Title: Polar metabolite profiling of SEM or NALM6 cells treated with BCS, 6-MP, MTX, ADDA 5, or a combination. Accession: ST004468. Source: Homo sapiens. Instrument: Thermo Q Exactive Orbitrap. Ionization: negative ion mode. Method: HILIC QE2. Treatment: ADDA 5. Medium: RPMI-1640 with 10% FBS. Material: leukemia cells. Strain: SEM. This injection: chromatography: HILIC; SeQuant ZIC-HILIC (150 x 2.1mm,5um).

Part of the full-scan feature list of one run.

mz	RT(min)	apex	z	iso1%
197.966	12.65	1.6e5	-	-
304.079	12.67	5.1e5	1	11
198.060	12.68	5.8e5	-	-
166.016	12.68	2.8e5	-	-
286.068	12.68	2.6e5	1	7
335.062	12.70	1.0e6	-	-
110.992	12.71	2.1e6	1	7
153.991	12.71	6.9e5	-	-
140.037	12.71	2.1e5	-	-
291.036	12.71	1.6e5	-	-
402.046	12.71	1.6e5	-	-
452.105	12.71	1.3e5	-	-
219.969	12.73	5.0e5	-	-
108.993	12.73	4.8e5	-	-
390.068	12.73	4.7e5	1	19
518.090	12.73	3.5e5	-	-
418.963	12.73	3.0e5	1	16
167.990	12.73	2.3e5	-	-
330.047	12.73	2.2e5	-	-
491.079	12.73	1.9e5	1	37
96.004	12.73	1.8e5	-	-
351.057	12.73	1.7e5	-	-
177.030	12.73	1.5e5	-	-
124.988	12.73	1.4e5	-	-
401.047	12.73	1.3e5	-	-
460.900	12.73	1.3e5	-	-
273.061	12.73	1.3e5	-	-
317.936	12.75	1.4e5	-	-
151.995	12.76	1.9e6	1	7
197.997	12.76	1.7e6	-	-
197.995	12.76	1.2e6	-	-
198.987	12.76	1.1e6	-	-
124.995	12.76	6.7e5	-	-
197.976	12.76	6.4e5	-	-
154.005	12.76	5.8e5	-	-
125.008	12.76	2.3e5	-	-
123.988	12.76	1.9e5	-	-
336.066	12.76	1.7e5	-	-
153.987	12.76	1.6e5	-	-
135.987	12.78	7.9e5	-	-
198.062	12.78	7.3e5	-	-
80.965	12.78	6.5e5	-	-
154.048	12.78	3.2e5	-	-
94.995	12.78	1.8e5	-	-
200.995	12.78	1.6e5	-	-
154.008	12.78	1.6e5	-	-
219.051	12.78	1.3e5	-	-
369.058	12.78	1.3e5	-	-
461.057	12.81	1.3e6	1	20
136.995	12.81	7.2e5	-	-
319.031	12.81	7.1e5	1	15
107.992	12.81	5.7e5	-	-
168.985	12.81	5.0e5	-	-
287.041	12.81	3.6e5	1	16
267.072	12.81	3.5e5	1	12
259.046	12.81	2.9e5	-	-
156.997	12.81	2.7e5	-	-
153.948	12.81	2.4e5	-	-
154.995	12.81	2.4e5	-	-
139.995	12.81	2.4e5	-	-
123.996	12.81	2.0e5	-	-
251.041	12.81	2.0e5	-	-
229.977	12.81	1.7e5	-	-
383.046	12.81	1.7e5	-	-
352.052	12.81	1.6e5	-	-
257.030	12.81	1.4e5	-	-
98.490	12.81	1.3e5	-	-
233.030	12.83	1.7e5	-	-
339.057	12.83	5.9e5	1	8
172.026	12.83	5.6e5	-	-
198.000	12.83	4.0e5	-	-
226.019	12.83	3.8e5	-	-
93.035	12.83	1.6e5	-	-
378.049	12.83	1.4e5	-	-
236.998	12.85	1.6e5	-	-
197.975	12.86	3.7e5	-	-
349.041	12.86	3.5e5	-	-
289.020	12.86	1.5e5	1	17
372.058	12.86	1.5e5	-	-
331.031	12.86	1.5e5	-	-
307.031	12.88	2.0e5	-	-
213.079	12.88	1.3e5	-	-
135.031	12.93	1.0e6	-	-
117.021	12.93	2.4e5	-	-
304.031	12.93	1.9e5	1	16
260.041	12.96	1.4e5	-	-
375.068	12.98	1.6e5	-	-
516.965	12.98	1.6e5	-	-
134.995	12.98	1.3e5	-	-
509.078	13.00	1.3e5	-	-
427.054	13.03	2.2e5	1	18
236.933	13.03	1.5e5	-	-
138.966	13.06	3.9e5	-	-
117.988	13.08	5.9e5	-	-
118.989	13.08	2.1e5	-	-
221.031	13.08	1.7e5	-	-
116.980	13.08	1.3e5	-	-
256.955	13.11	6.5e5	1	8
87.009	13.11	6.1e5	-	-
116.000	13.11	1.3e5	-	-
337.041	13.13	1.1e6	1	13
135.031	13.13	6.7e5	-	-
117.021	13.13	1.9e5	-	-
143.109	13.16	3.0e5	-	-
543.952	13.20	7.0e5	1	26
579.028	13.21	2.4e5	1	17
521.983	13.23	1.0e6	-	-
271.473	13.23	2.1e5	2	27
141.021	13.26	8.1e5	1	6
135.031	13.29	6.6e5	-	-
312.036	13.29	5.3e5	-	-
339.034	13.31	1.2e5	1	15
219.015	13.34	7.1e5	1	8
345.058	13.36	7.8e5	1	15
135.031	13.39	7.0e5	-	-
349.041	13.39	3.0e5	-	-
289.020	13.39	1.9e5	1	15
518.090	13.43	6.1e5	1	22
159.031	13.44	1.8e5	-	-
231.015	13.44	1.3e5	-	-
169.015	13.46	1.5e5	-	-
245.030	13.49	1.7e5	-	-
303.036	13.54	1.6e5	1	15
173.010	13.57	3.1e5	-	-
205.000	13.57	1.6e5	-	-
259.009	13.59	1.8e5	1	14
187.967	13.62	1.9e5	-	-
337.042	13.64	9.9e5	1	12
229.959	13.64	1.8e5	-	-
215.998	13.64	1.5e5	-	-
91.022	13.67	4.0e5	-	-
394.063	13.72	3.1e5	1	14
619.140	13.77	1.5e5	-	-
319.031	13.90	3.5e5	-	-
345.058	13.95	7.2e5	-	-
418.030	13.95	3.6e5	1	16
110.026	13.95	7.4e5	1	5
373.042	13.95	3.6e5	1	15
284.041	13.95	2.4e5	1	14
172.063	13.95	2.1e5	-	-
196.062	13.95	1.5e5	-	-
240.052	13.97	1.9e6	1	12
663.116	13.97	2.5e5	1	29
342.045	13.98	1.2e6	1	10
216.052	13.98	4.5e5	1	10
364.026	13.98	3.0e5	1	8
159.529	13.98	2.7e5	2	11
440.011	13.98	1.9e5	-	-
165.020	13.98	1.8e5	-	-
435.078	13.98	1.7e5	-	-
135.031	14.00	6.6e5	-	-
335.062	14.00	6.5e5	1	13
273.062	14.00	4.4e5	1	13
213.041	14.03	1.4e5	-	-
275.041	14.08	2.3e5	1	13
217.036	14.08	1.8e5	-	-
308.026	14.18	1.3e5	-	-
313.004	14.30	1.4e5	-	-
336.057	14.46	1.7e5	-	-
347.026	14.51	1.1e6	1	12
185.988	14.57	2.0e5	-	-
229.977	14.62	2.3e5	-	-
188.021	14.62	1.4e5	-	-
131.084	14.67	1.2e6	-	-
235.079	14.69	1.6e5	-	-
195.087	14.72	3.7e5	-	-
138.095	14.72	3.4e5	-	-
369.198	14.72	1.3e5	-	-
398.550	14.74	1.4e5	1	12
183.114	14.74	9.8e5	-	-
178.061	14.74	3.4e5	-	-
205.095	14.74	1.3e5	-	-
194.907	14.90	2.2e5	-	-
519.050	14.92	1.6e5	-	-
116.930	14.92	4.0e5	-	-
254.982	15.02	3.0e5	-	-
94.981	15.31	2.0e6	-	-
94.981	15.41	2.1e6	-	-
135.031	15.46	5.6e5	-	-
80.965	15.46	5.1e5	-	-
170.011	15.49	4.3e5	-	-
214.000	15.51	9.1e5	-	-
141.021	15.51	1.8e5	-	-
94.981	15.54	2.1e6	-	-
89.024	15.57	3.1e5	-	-
111.010	15.59	3.9e5	-	-
91.022	15.75	3.0e5	-	-
378.988	15.80	4.1e5	1	15
213.982	15.82	5.6e5	1	8
111.010	15.82	3.8e5	-	-
89.024	15.82	3.2e5	-	-
167.977	15.82	1.3e5	-	-
366.971	15.85	1.6e5	-	-
322.981	15.87	1.8e5	1	17
432.942	15.88	2.1e5	1	17
168.985	15.88	1.4e5	-	-
91.022	15.93	3.4e5	-	-
101.025	15.95	2.6e5	-	-
426.955	15.97	1.3e5	1	14
166.055	16.01	2.1e5	-	-
